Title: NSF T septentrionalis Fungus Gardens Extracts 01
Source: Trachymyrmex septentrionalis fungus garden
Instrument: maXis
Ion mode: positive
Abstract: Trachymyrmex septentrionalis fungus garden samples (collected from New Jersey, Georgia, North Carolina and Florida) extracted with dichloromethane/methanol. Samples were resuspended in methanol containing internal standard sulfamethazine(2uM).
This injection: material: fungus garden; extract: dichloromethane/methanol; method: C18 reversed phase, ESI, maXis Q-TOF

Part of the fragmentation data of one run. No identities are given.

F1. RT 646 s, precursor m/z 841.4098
strong (>30%): 563.2285 619.2847 620.2938
medium (5-30%): 189.0905 201.0823 205.1183 265.1637 270.1755 287.1574 309.2375 415.1635 471.2321 493.3469 502.4248 564.2375 607.4255 619.4637 620.3458 621.2853 675.3489 686.5535 839.5947

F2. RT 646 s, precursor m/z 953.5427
strong (>30%): 563.2271 619.2875 675.3492 731.4086
medium (5-30%): 217.0959 259.1279 312.1614 380.1465 393.3136 505.3221 523.2808 564.2235 565.2328 620.2978 676.3655 677.3470 729.2837 732.4078 733.4178 823.4182 879.4717 935.5349

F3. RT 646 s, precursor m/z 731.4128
strong (>30%): 219.1713 391.2623 472.3661 473.3715 474.3924 478.3504 600.5131 601.4916 731.4177
medium (5-30%): 230.1297 272.2322 279.1359 427.2662 430.2821 436.4064 453.2439 456.3684 498.3888 505.3858 528.3165 569.3302 651.5366

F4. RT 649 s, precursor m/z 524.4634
strong (>30%): 195.1388
medium (5-30%): 175.1428 186.1014 189.0138 191.1479 217.0135 255.1524 281.2609 312.1499 481.3735 490.3669 491.3773 522.5911

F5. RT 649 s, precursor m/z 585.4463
strong (>30%): 471.2974 585.4451
medium (5-30%): 273.0644 277.2188 310.3049 324.2054 326.2957 371.1712 383.2648 415.2458 415.3919 427.2439 428.2546 472.3008 474.2975 475.3145 527.3668 528.3624 531.3889 550.4725 569.5083 583.4232

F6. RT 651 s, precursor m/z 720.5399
strong (>30%): 720.5406
medium (5-30%): 233.1759 335.2632 337.2715 362.2815 411.2605 456.3301 459.2497 460.3610 474.3748 474.3887 479.2488 496.2868 548.4193 564.4396 575.5101 608.4094 609.4268 632.4401 673.5095 717.4642 717.5710

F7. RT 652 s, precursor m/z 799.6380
strong (>30%): 337.2662 797.5919 799.6386
medium (5-30%): 191.0538 279.2283 313.2189 313.2715 395.2729 429.2707 516.3926 519.4780 536.1035 575.5159 619.4667 630.4677 709.5095 710.5057 743.4706 764.5587 795.5483 796.6083 797.5405

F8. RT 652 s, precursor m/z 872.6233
strong (>30%): 872.6199
medium (5-30%): 194.1565 295.9732 364.1826 645.5417 682.4863 704.3317 805.5410 810.5705 812.5981 813.6056 870.5821
weak (<5%): 196.0092 231.1503 272.0241 325.1150 341.2848 505.4169 556.0273 583.4288 615.5173 869.6182

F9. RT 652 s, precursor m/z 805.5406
strong (>30%): 805.5436
medium (5-30%): 437.3382 525.3050 549.3058 619.4664 623.5005 652.4812 774.5909 803.6001
weak (<5%): 184.0774 191.1765 220.1802 315.2780 332.0767 526.3131 550.3051 600.5110 621.4979 717.5137 744.4994 749.6964 801.6470

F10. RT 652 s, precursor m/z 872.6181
strong (>30%): 872.6179
medium (5-30%): 219.2135 331.2296 380.1606 493.3892 512.3036 541.4601 590.4878 805.5528 806.5502 810.6166 870.6110
weak (<5%): 269.0607 275.0988 304.1603 337.1640 408.3025 443.3763 615.5482 757.5246 805.6302 868.5895

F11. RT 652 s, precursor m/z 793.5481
strong (>30%): 793.5415
medium (5-30%): 237.0751 243.2092 339.2859 354.7192 430.2747 493.3918 495.4039 498.4004 512.3405 514.3356 515.3734 537.3065 605.5591 675.5057 709.3840 709.4959 776.6140 790.5360 790.5859 791.5342 791.5886

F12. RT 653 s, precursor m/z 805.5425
strong (>30%): 805.5402
medium (5-30%): 437.3306 498.3866 525.2994 549.3020 619.4596 743.4738 774.5687 775.5944
weak (<5%): 188.1516 482.4133 494.3540 507.3775 550.3108 599.5137 601.5197 612.9922 621.4767 749.7076 776.6060 802.6642 803.5228

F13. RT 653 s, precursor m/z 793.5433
strong (>30%): 793.5435
medium (5-30%): 207.1829 285.0082 376.1900 478.3636 493.3941 494.3964 495.3976 500.3852 512.3011 537.3112 605.5566 667.4979 709.3905 709.5117 710.3971 711.4039 732.5627 760.6064 776.6082 790.5838 791.5771

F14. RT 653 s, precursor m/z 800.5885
strong (>30%): 283.2709 313.2759 314.2762 314.9496 325.3299 337.2726 338.2817 379.7441 515.3605 545.3357 549.2990 575.5010 576.5051 597.4846 605.5620 619.4612 628.5148 711.5181 713.5345 743.4506 744.4704 798.6200

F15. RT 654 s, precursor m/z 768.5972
strong (>30%): 474.3814 512.3569 734.5912 735.5981 750.5841 751.5909
medium (5-30%): 236.1505 265.0677 267.0882 456.3667 475.3783 477.3871 480.3599 494.3507 509.3792 638.4935 640.4769 680.5151 747.5904 764.6099 765.6254 766.5959

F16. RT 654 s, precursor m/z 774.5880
strong (>30%): 774.5898
medium (5-30%): 267.0885 494.3429 498.3820 512.3564 687.5139 688.5242 760.6106
weak (<5%): 237.1261 265.0694 285.1107 286.1042 361.0245 366.2420 511.3541 513.3536 671.5130 689.5229 715.5049 758.5904 771.4981 771.5771

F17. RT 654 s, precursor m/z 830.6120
strong (>30%): 206.1431 313.2660 389.2442 429.2898 517.3795 533.4227 774.5890 827.6017 828.4245 828.5998 830.6240
medium (5-30%): 233.1792 291.2172 306.1228 487.3449 535.3422 537.4246 713.5485 748.5871 767.5797 827.4476 827.6884

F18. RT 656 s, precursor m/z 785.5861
strong (>30%): 184.0747 695.5209 785.5904
medium (5-30%): 279.0954 297.1027 313.2758 337.1526 427.3161 480.3454 512.3612 529.3452 575.5062 597.5027 613.4741 696.5129 697.5234 708.5488 750.5903 752.5848 782.5992 783.5744 783.6241

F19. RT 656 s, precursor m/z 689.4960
strong (>30%): 577.3680 689.4944
medium (5-30%): 195.1053 231.1018 241.0732 290.0878 301.0479 349.2327 397.0150 409.1841 411.1861 465.2383 499.3723 518.8522 532.5262 575.5003 576.5162 577.5221 578.3843 686.6428 687.5186 687.6185

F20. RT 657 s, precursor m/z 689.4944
strong (>30%): 577.3619 689.4974
medium (5-30%): 169.1060 259.0080 283.1133 297.1345 335.2233 341.0685 428.2981 465.2395 466.2480 502.2726 575.5191 578.4944 686.6213 686.6560 686.8286 687.1779 687.4114 687.5601 687.8611
weak (<5%): 589.4904

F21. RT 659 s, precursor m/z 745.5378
strong (>30%): 433.3070 709.3809 745.5374
medium (5-30%): 236.1457 261.2270 297.1664 335.2144 337.2775 344.2780 379.3263 434.3085 468.3743 476.3852 480.3669 498.3670 632.5783 671.5685 690.5096 717.5949 741.6450 742.5000 743.5293

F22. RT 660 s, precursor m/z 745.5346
strong (>30%): 433.3064 484.3606 709.3747 743.5215 745.5363
medium (5-30%): 227.1822 333.2043 335.2193 378.3263 434.3123 435.3108 437.2084 443.3537 485.3584 498.3811 617.4127 727.5117 728.5248 741.5082 741.6335 742.5026 743.5826

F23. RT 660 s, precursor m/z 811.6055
strong (>30%): 263.2434 415.3110 499.3933 691.5048 724.5380 749.4902 750.7048 758.5945 776.6300 807.6093 808.5655 809.5888
medium (5-30%): 175.1481 319.2343 391.2814 404.2549 425.3348 432.3251 493.4004 498.3900 640.5110 808.6408

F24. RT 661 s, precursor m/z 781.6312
strong (>30%): 184.0739 336.1477 695.5215 696.5234 760.6042 761.6069
medium (5-30%): 246.1472 247.1530 290.1379 299.2514 318.1305 337.1421 355.0731 498.3799 499.3653 500.3841 501.3942 573.4844 628.4752 693.5053 750.5975 762.6121

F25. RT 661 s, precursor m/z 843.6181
strong (>30%): 840.6495 841.6202 843.6119
medium (5-30%): 243.9861 361.3339 425.1397 481.3865 482.4055 538.4203 559.3847 648.9083 661.4103 685.5052 691.5406 739.4335 758.5923 761.5919 782.6068 783.5975 784.5785 840.6110 841.5417

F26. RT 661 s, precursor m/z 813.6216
strong (>30%): 811.6080 813.6199
medium (5-30%): 184.0764 353.2886 421.3365 491.3697 527.3102 531.3999 567.2994 585.4619 603.5170 618.4951 619.4390 628.4781 671.5192 752.6180 755.4579 758.6077 780.5898 809.5895 809.6740 810.5957

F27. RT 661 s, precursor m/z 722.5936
strong (>30%): 722.5911
medium (5-30%): 173.1024 231.1220 287.0142 329.2503 335.2551 377.2869 426.2957 455.2870 473.3683 474.3750 475.3730 484.3813 498.4139 523.9747 545.4731 608.4183 623.4865 719.4456 719.5933 720.5394 720.5906

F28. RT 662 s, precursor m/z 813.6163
strong (>30%): 811.6011 813.6140
medium (5-30%): 177.1709 209.1843 215.1449 215.1757 236.0275 261.2143 391.2812 457.3605 501.4014 519.3599 556.3804 573.5432 623.4056 630.3301 671.5193 733.6115 758.6011 764.5905 810.5701 811.7490

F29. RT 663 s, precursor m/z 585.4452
strong (>30%): 585.4477
medium (5-30%): 251.1625 311.2506 342.2860 360.2113 417.2506 449.2407 473.3141 473.3781 474.3254 512.7393 529.3973 541.4616 582.5970 583.4959
weak (<5%): 312.2072 420.2602 475.3228 493.4911 526.4988 527.3063 583.4340

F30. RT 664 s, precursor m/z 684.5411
strong (>30%): 221.0431 239.0564 241.0719
medium (5-30%): 167.0702 195.0693 211.0591 222.0442 223.0618 257.0651 257.2255 259.0775 259.1198 295.1188 296.2644 314.1359 392.3575 398.3406 400.3190 476.3695 496.2810 577.3811 684.5371

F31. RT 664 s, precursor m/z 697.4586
strong (>30%): 576.5070 639.5011 640.4974 695.5160
medium (5-30%): 233.1694 237.1148 251.2026 263.2330 281.2305 285.0226 340.2902 377.3333 399.2867 417.3792 435.2329 439.2231 462.4728 575.5058 578.5264 597.4826 598.4974 694.4935

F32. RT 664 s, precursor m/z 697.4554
strong (>30%): 639.4916 640.5067
medium (5-30%): 218.1152 227.2872 266.2342 275.0375 279.1909 357.2016 380.3125 384.2591 412.3628 447.2991 503.4079 523.3181 567.3259 575.5012 576.5037 597.4735 600.4263 683.4208 694.6948 694.7476

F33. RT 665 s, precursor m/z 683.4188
strong (>30%): 683.4234
medium (5-30%): 221.0421 239.0578 298.2771 341.3301 386.3324 551.3363 552.3156 607.3795 613.4872 641.5236 681.5405
weak (<5%): 195.0663 196.0696 202.1128 240.0534 357.1823 486.4188 500.5280 625.4976 680.4528 681.7160

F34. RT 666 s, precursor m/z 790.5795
strong (>30%): 790.5779
medium (5-30%): 263.0876 353.2091 362.1464 373.0880 461.3051 477.3903 478.3488 550.3595 603.3633 643.4233 661.4489 678.4509 703.4940 718.4857 728.5449 776.5991 786.5129 786.5844 787.5644 788.6117 788.6900

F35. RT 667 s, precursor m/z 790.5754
strong (>30%): 790.5762
medium (5-30%): 171.1185 203.1393 217.1075 227.1293 255.1161 305.1850 330.2660 367.2080 405.1623 478.3359 494.3289 559.3890 576.3912 657.4681 661.4954 678.5157 701.4910 703.5187 727.5701 786.5902 787.5823

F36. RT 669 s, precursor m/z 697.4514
strong (>30%): 639.4919 640.4916
medium (5-30%): 175.1271 191.1757 195.1030 216.1329 261.2541 355.0725 405.1906 440.3835 494.5240 575.5026 576.5047 577.5140 597.4843 598.4800 617.5120 623.2134 641.5044 642.4994 695.4465 695.5947

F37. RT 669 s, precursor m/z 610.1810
strong (>30%): 239.0945 285.0077 299.0595 355.0684 356.0692
medium (5-30%): 207.0369 221.0853 240.0973 281.0505 286.0119 300.0619 301.0598 303.0186 344.9761 357.0695 358.0766 400.9843 401.9919 415.0249 418.9915 419.9912 608.5858

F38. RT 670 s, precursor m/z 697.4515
strong (>30%): 597.4841 639.4995 640.4990
medium (5-30%): 198.1090 242.1321 285.1594 285.2644 299.0566 364.2834 392.4319 400.2558 415.2205 496.3181 530.4891 568.3420 575.5001 598.4945 599.4955 639.3127 641.4871 662.5966 695.7448

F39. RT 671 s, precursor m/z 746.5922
strong (>30%): 746.5912
medium (5-30%): 183.1127 229.1411 236.1523 243.1035 297.2749 410.2690 433.3112 474.3720 480.3619 484.3579 484.3905 485.3641 486.3750 498.3702 523.2783 661.4031 729.5137 743.5145 744.5137 744.5814 744.6168

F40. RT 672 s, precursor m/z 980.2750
strong (>30%): 225.0375 281.0471 299.0616 327.7833 355.0681 357.0809 359.0308 415.0402 429.0860 430.0865 978.7130
medium (5-30%): 227.0444 239.0950 283.2646 300.0671 301.0629 342.0241 345.9819 356.0656 360.0454 373.0779 639.4858

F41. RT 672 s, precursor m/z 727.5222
strong (>30%): 377.3264 431.2849 434.3101 695.5361 727.5240
medium (5-30%): 184.0742 247.2418 253.1945 283.2722 319.2240 320.2184 371.2313 432.3032 433.3003 446.3455 460.3577 551.5137 560.3561 690.4397 707.5597 708.5629 725.6089

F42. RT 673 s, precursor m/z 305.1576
strong (>30%): 208.0710 212.8764 256.8865 259.8780 286.2733 303.1380 303.2461

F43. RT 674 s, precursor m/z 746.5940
strong (>30%): 746.5933
medium (5-30%): 221.1434 244.1653 249.2553 260.2339 317.2057 317.2292 333.2021 335.2169 433.3067 466.3518 484.3577 485.3540 487.3452 498.3779 629.4843 658.5126 661.4892 717.4939 743.5504 744.5838 744.6426

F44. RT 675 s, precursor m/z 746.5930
strong (>30%): 433.3133 484.3693 657.4449 746.5856
medium (5-30%): 179.0672 232.0219 434.3165 466.3413 470.3011 474.3736 480.3552 485.3607 486.3766 498.3715 512.3527 512.9063 524.3137 602.4786 658.4597 728.5323 743.5551 744.5958

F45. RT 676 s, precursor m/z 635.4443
strong (>30%): 635.4451
medium (5-30%): 227.0960 243.1391 601.5898 613.4394 620.4068 632.5074 633.4175
weak (<5%): 224.0640 287.8070 313.1380 435.1862 490.2880 503.3217 519.1629 540.4003 559.4930 578.3537 580.3694 583.3950 606.4121 619.6118

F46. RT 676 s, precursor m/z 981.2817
strong (>30%): 221.0874 239.0948 299.0658 301.0622 355.0685 359.0285 416.0328 429.0932 430.0851
medium (5-30%): 225.0390 226.0424 281.0508 283.0427 295.1028 300.0561 361.0229 369.1201 373.0790 474.9932 503.1137 505.1073 842.2495

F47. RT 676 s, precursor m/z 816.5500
strong (>30%): 215.1642 671.5232 672.5214 758.5807
medium (5-30%): 335.2611 369.1474 467.3576 520.3995 536.3965 641.4627 725.5687 755.4725 759.6065 760.5735 760.6431 763.5131 766.5684 776.3925 787.0351 788.6491 813.0121 813.6121

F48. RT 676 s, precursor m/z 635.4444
strong (>30%): 635.4485
medium (5-30%): 200.1421 257.2588 281.2523 298.2738 337.2658 416.3063 474.4035 475.3890 480.3562 523.3054 586.5716 598.4336 605.3906 620.4184 632.6192 633.4740 633.6190
weak (<5%): 287.1668 336.3305 339.1808 632.4473

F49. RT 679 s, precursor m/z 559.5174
strong (>30%): 559.5122
medium (5-30%): 515.3250 552.3679 556.4401 557.3356
weak (<5%): 477.4215 526.7230

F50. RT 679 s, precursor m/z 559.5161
strong (>30%): 559.5129
medium (5-30%): 176.1320 177.0901 281.2372 436.7814 461.2705
weak (<5%): 276.2265 299.2574 476.2852 557.3697

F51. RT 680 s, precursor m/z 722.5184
strong (>30%): 495.2661 496.2672 551.3249 552.3326 607.3876 608.3957 685.4330
medium (5-30%): 553.3295 609.4057 610.4039 663.4457
weak (<5%): 249.1618 328.0755 439.1981 460.3595 473.1195 554.3406 599.4781 664.4482 685.3311 686.4359 703.4389

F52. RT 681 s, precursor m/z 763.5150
strong (>30%): 498.3783 760.6031 761.6132
medium (5-30%): 236.1476 480.3653 499.3808 500.3818 664.3268 665.3267 672.5262 746.5922
weak (<5%): 267.0198 474.3931 482.3886 498.3168 551.3207 619.5160 648.3000 673.5413 732.5908 759.5795 761.9821

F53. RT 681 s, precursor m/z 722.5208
strong (>30%): 495.2649 551.3257 552.3320 607.3895 608.3959 685.4330
medium (5-30%): 439.1983 496.2675 553.3390 609.3918 663.4526 664.4523 686.4468
weak (<5%): 327.0759 376.3099 431.2885 440.2121 441.2111 474.3777 665.4681 685.5303 686.7488

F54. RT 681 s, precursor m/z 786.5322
strong (>30%): 495.2589 551.3251 552.3228 607.3887 608.3897
medium (5-30%): 184.0704 192.0044 459.2944 490.3506 496.2622 553.3398 586.4712 627.4739 663.4580 664.4595 666.3140 696.5378 697.5340 750.5670 751.5691 769.1505 784.6118

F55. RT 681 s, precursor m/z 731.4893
strong (>30%): 686.4337 687.4393
medium (5-30%): 256.0704 323.3151 474.3773 495.2589 551.3243 601.5228 607.4023 608.3771 621.4697 622.4899 645.5064 646.5117 646.6871 647.5190 663.4588 688.4356 688.4720 689.4501 720.3680 721.3496

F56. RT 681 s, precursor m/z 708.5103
strong (>30%): 456.3682 472.3617 474.3805 495.2695 551.3264 607.3961 608.3905
medium (5-30%): 236.1488 362.2674 446.3488 454.3533 465.3351 473.3718 482.3684 552.3274 663.4457 664.3079 664.4693 687.4343 690.9893 706.7339 708.5138

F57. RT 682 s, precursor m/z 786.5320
strong (>30%): 184.0760 495.2621 551.3281 552.3333 607.3952 608.3907
medium (5-30%): 417.3265 445.3513 457.3619 489.3614 496.2966 507.0570 558.9782 663.4562 664.4482 665.4500 695.5173 696.5405 782.6100 783.1927 783.5763 784.6255

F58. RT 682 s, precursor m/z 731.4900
strong (>30%): 456.3719 472.3695 474.3737 551.3224 607.3904 645.5043 663.4634 686.4384 687.4363
medium (5-30%): 378.2645 475.3706 496.2704 552.3394 621.4834 621.5162 646.5173 648.4348 664.4600 688.4402 689.4849 692.8970 722.3837

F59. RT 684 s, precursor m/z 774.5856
strong (>30%): 687.5151 688.5229 774.5875
medium (5-30%): 340.9897 341.0131 422.7786 429.0836 490.3997 494.3566 498.3792 551.3231 552.3364 561.3510 607.3851 608.4053 646.5994 671.5325 685.4179 685.4891 715.5167 752.5802 760.6035

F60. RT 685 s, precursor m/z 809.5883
strong (>30%): 809.5935
medium (5-30%): 199.0695 211.0944 217.1066 239.1588 249.1063 311.2747 323.2838 409.3931 525.3350 529.3441 621.4795 624.5073 685.4402 687.4399 719.5377 774.5679 776.6003 778.6179 789.5957 807.5797 807.6376

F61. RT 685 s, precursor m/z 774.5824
strong (>30%): 672.5220 687.5104 688.5211 774.5825
medium (5-30%): 281.0484 355.0696 462.9429 498.3774 512.3603 534.9728 535.9614 551.3165 607.3754 661.4927 671.5199 685.4874 689.5274 715.5052 716.5021 755.2923 760.5975 772.5581

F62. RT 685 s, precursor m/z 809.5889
strong (>30%): 809.5834
medium (5-30%): 233.1802 269.2173 319.2287 495.3826 529.3481 530.3554 531.3570 619.5640 622.4855 634.4642 663.4666 668.2986 685.4221 693.4926 742.4944 750.7017 776.6008 777.6508 788.5819 788.6562 806.9752

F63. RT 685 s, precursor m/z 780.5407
strong (>30%): 184.0740 551.3338 695.5178 696.5204 760.6065 761.6079
medium (5-30%): 227.1323 236.1443 273.2138 431.0864 495.2575 498.3808 607.3931 645.5588 663.4463 697.5298 751.5920 762.6133 776.6028 777.5369 777.5723 777.6409
